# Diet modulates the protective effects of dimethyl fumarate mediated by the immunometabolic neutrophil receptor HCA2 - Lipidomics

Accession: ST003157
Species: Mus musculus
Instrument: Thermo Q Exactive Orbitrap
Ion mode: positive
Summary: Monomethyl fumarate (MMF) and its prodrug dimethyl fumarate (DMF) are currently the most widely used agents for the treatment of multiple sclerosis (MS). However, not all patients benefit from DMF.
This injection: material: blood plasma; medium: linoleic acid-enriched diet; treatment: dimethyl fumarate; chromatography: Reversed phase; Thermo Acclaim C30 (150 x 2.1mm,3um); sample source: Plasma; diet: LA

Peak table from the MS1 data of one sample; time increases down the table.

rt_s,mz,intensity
682,790.533,3.6e6
682,1586.659,3.5e6
682,1651.167,3.3e6
682,1606.686,2.6e6
682,1628.669,2.3e6
682,2021.471,1.5e6
682,637.554,1.4e6
682,1592.163,1.4e6
682,1566.146,1.3e6
685,882.605,5.2e6
685,1606.187,3.1e6
685,809.086,2.4e6
685,1629.169,2.2e6
685,1213.883,1.9e6
685,1235.376,1.7e6
685,1637.159,1.3e6
685,1207.378,8.5e5
689,782.571,9.2e6
689,832.582,9.1e6
689,848.616,8.8e6
689,831.636,7.3e6
689,771.641,3.5e6
689,824.559,3.5e6
689,820.582,3.3e6
689,1662.161,2.6e6
689,753.612,1.1e6
692,819.605,3.7e6
692,806.568,1.9e6
692,1604.197,1.8e6
696,748.586,9.2e6
696,745.623,8.2e6
696,926.587,4.8e6
696,1530.147,3.4e6
696,1227.394,2.8e6
696,835.665,1.9e6
696,1215.391,1.7e6
699,1580.160,1.1e7
699,1694.206,6.8e6
699,752.560,5.2e6
699,1645.699,3.4e6
